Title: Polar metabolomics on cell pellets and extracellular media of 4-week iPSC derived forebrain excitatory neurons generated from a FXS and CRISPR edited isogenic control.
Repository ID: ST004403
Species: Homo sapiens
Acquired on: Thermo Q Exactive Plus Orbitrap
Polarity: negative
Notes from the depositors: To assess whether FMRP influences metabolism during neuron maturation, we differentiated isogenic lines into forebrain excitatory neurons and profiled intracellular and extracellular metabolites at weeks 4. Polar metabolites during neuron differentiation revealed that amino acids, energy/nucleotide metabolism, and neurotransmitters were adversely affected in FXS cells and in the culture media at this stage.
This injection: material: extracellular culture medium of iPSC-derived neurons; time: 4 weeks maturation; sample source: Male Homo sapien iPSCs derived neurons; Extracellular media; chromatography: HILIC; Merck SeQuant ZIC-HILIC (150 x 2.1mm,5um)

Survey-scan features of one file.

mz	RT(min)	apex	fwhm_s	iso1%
130.040	6.94	8.1e5	6	-
203.082	6.94	3.6e5	13	-
146.035	6.94	2.9e5	6	-
133.040	6.94	2.6e5	6	-
210.078	6.94	2.4e5	6	-
225.089	6.94	1.9e5	3	-
183.067	6.94	1.9e5	4	-
89.013	6.94	1.8e5	6	-
108.038	6.94	1.7e5	6	-
211.073	6.94	1.2e5	4	-
255.100	6.94	1.2e5	4	-
178.061	6.94	1.2e5	7	-
142.040	6.94	1.2e5	6	-
241.084	6.94	1.1e5	4	-
226.073	6.94	1.1e5	3	-
154.946	6.96	7.1e5	72	-
173.957	6.98	2.5e5	26	-
118.050	7.01	1.7e5	51	-
157.051	7.03	7.7e5	6	6
130.040	7.03	7.5e5	7	-
171.067	7.03	6.7e5	9	-
136.051	7.03	6.6e5	9	-
175.062	7.03	4.3e5	9	-
93.008	7.03	2.9e5	6	-
133.040	7.03	2.8e5	6	-
146.035	7.03	2.7e5	6	-
137.035	7.03	2.3e5	10	-
213.089	7.03	2.0e5	6	-
225.089	7.03	1.9e5	4	-
201.078	7.03	1.9e5	6	-
158.046	7.03	1.8e5	4	-
183.067	7.03	1.7e5	7	-
114.018	7.03	1.6e5	6	-
205.073	7.03	1.5e5	6	-
120.019	7.03	1.5e5	4	-
228.089	7.03	1.5e5	5	-
156.056	7.03	1.4e5	4	-
188.057	7.03	1.3e5	4	-
196.062	7.03	1.3e5	7	-
132.019	7.03	1.3e5	4	-
159.030	7.03	1.3e5	6	-
200.057	7.03	1.2e5	6	-
169.051	7.03	1.2e5	4	-
140.045	7.03	1.2e5	9	-
135.067	7.03	1.2e5	7	-
178.061	7.03	1.2e5	7	-
199.073	7.03	1.1e5	4	-
158.035	7.03	1.1e5	4	-
101.023	7.06	4.6e5	107	-
90.970	7.06	1.2e5	30	-
162.959	7.08	2.4e5	19	-
167.020	7.10	3.1e5	12	-
100.984	7.10	1.7e5	82	-
114.018	7.10	1.1e5	4	-
80.915	7.13	6.8e5	6	-
164.038	7.13	2.2e5	13	-
215.032	7.15	8.1e5	16	-
217.030	7.15	2.7e5	16	-
258.982	7.15	1.4e5	9	-
260.980	7.15	1.4e5	9	-
78.918	7.18	8.3e5	13	-
136.032	7.20	4.3e5	17	-
254.882	7.20	2.7e5	9	-
252.884	7.20	2.6e5	10	-
192.988	7.22	2.2e5	9	-
132.867	7.22	2.2e5	34	-
136.876	7.22	1.7e5	13	-
140.071	7.25	2.2e5	10	-
169.833	7.25	1.4e5	10	-
309.064	7.25	1.3e5	5	-
334.992	7.25	1.2e5	7	-
170.832	7.25	1.2e5	10	-
279.053	7.25	3.1e5	6	-
329.153	7.25	1.2e5	9	26
120.056	7.27	9.1e5	10	-
75.007	7.27	8.1e5	36	-
124.051	7.27	8.0e5	10	-
253.087	7.27	3.0e5	10	-
119.024	7.27	2.9e5	10	-
203.056	7.27	1.8e5	10	-
162.838	7.30	1.0e6	13	-
160.841	7.30	9.5e5	24	-
239.004	7.30	8.6e5	7	-
163.839	7.30	6.3e5	17	-
165.836	7.30	6.0e5	17	-
316.981	7.30	3.3e5	6	14
260.998	7.30	3.1e5	6	-
262.996	7.30	2.9e5	6	-
164.835	7.30	2.8e5	13	-
269.015	7.30	2.5e5	7	-
138.874	7.30	2.0e5	10	-
328.169	7.30	1.9e5	10	-
238.007	7.30	1.8e5	7	-
201.088	7.30	1.6e5	9	-
167.833	7.30	1.5e5	17	-
311.044	7.30	1.4e5	16	-
72.992	7.30	1.1e5	17	-
325.095	7.30	4.3e5	7	15
117.074	7.32	5.7e5	83	-
175.024	7.32	3.8e5	13	-
209.934	7.32	3.6e5	10	-
336.899	7.32	1.6e5	9	34
311.912	7.32	1.5e5	11	-
340.104	7.32	1.4e5	13	-
324.098	7.32	1.4e5	6	-
379.083	7.32	1.2e5	14	-
306.120	7.32	1.1e5	14	-
329.923	7.32	1.1e5	13	-
312.909	7.33	5.2e5	10	25
314.086	7.33	2.2e5	9	16
332.916	7.33	2.0e5	12	-
331.919	7.33	1.1e5	10	-
133.051	7.34	1.1e6	9	-
130.040	7.34	1.0e6	9	-
159.067	7.34	9.6e5	9	-
175.062	7.34	9.0e5	9	-
107.024	7.34	8.7e5	9	-
93.008	7.34	8.4e5	9	-
186.078	7.34	7.5e5	9	-
147.067	7.34	7.2e5	10	-
110.035	7.34	7.2e5	9	-
230.103	7.34	7.0e5	11	8
90.008	7.34	7.0e5	9	-
108.019	7.34	6.5e5	9	-
125.035	7.34	5.8e5	10	-
137.033	7.34	5.0e5	9	-
152.046	7.34	4.9e5	9	-
173.046	7.34	4.9e5	9	-
187.062	7.34	4.8e5	9	-
198.078	7.34	4.8e5	9	-
202.073	7.34	4.7e5	9	-
111.019	7.34	4.7e5	10	-
149.046	7.34	4.6e5	10	-
146.035	7.34	4.4e5	9	-
144.056	7.34	4.3e5	10	-
160.051	7.34	4.2e5	9	-
138.066	7.34	4.2e5	9	-
116.024	7.34	3.8e5	9	-
164.046	7.34	3.7e5	9	-
140.046	7.34	3.5e5	9	-
123.019	7.34	3.5e5	9	-
188.092	7.34	3.4e5	11	-
108.055	7.34	3.3e5	9	-
138.030	7.34	3.2e5	13	-
114.018	7.34	3.2e5	14	-
150.030	7.34	3.0e5	9	-
193.072	7.34	3.0e5	6	-
139.050	7.34	3.0e5	11	-
120.019	7.34	2.9e5	9	-
212.093	7.34	2.9e5	14	-
228.089	7.34	2.9e5	3	-
258.921	7.34	2.7e5	11	-
213.089	7.34	2.7e5	9	-
200.093	7.34	2.6e5	13	-
214.073	7.34	2.6e5	9	-
174.067	7.34	2.6e5	6	-
225.089	7.34	2.6e5	3	-
151.050	7.34	2.6e5	9	-
190.073	7.34	2.6e5	10	-
188.057	7.34	2.4e5	9	-
196.063	7.34	2.4e5	9	-
134.071	7.34	2.4e5	9	-
151.062	7.34	2.3e5	9	-
218.103	7.34	2.3e5	11	-
328.081	7.34	2.2e5	7	-
165.077	7.34	2.1e5	9	-
135.066	7.34	1.9e5	7	-
191.093	7.34	1.8e5	10	-
220.083	7.34	1.8e5	8	-
205.073	7.34	1.8e5	9	-
98.035	7.34	1.7e5	10	-
156.056	7.34	1.7e5	9	-
241.084	7.34	1.6e5	3	-
89.013	7.34	1.6e5	10	-
239.105	7.34	1.6e5	3	-
232.084	7.34	1.6e5	4	-
255.100	7.34	1.5e5	4	-
245.043	7.34	1.5e5	13	-
243.100	7.34	1.5e5	3	-
229.084	7.34	1.4e5	4	-
226.073	7.34	1.4e5	4	-
126.030	7.34	1.4e5	20	-
154.946	7.34	1.4e5	10	-
242.104	7.34	1.2e5	9	-
240.089	7.34	1.2e5	4	-
211.931	7.34	1.2e5	13	-
84.027	7.34	1.1e5	7	-
248.114	7.35	1.6e5	11	12
396.078	7.35	1.3e5	9	-
389.020	7.35	1.3e5	13	12
288.909	7.37	5.5e5	13	-
330.919	7.37	4.5e5	11	-
198.954	7.37	4.1e5	11	-
274.094	7.37	3.6e5	9	-
482.169	7.37	2.5e5	7	17
276.932	7.37	2.2e5	11	-
116.003	7.37	1.1e5	13	-
268.801	7.37	1.8e5	19	-
150.886	7.39	2.3e5	20	-
364.889	7.39	2.3e5	10	18
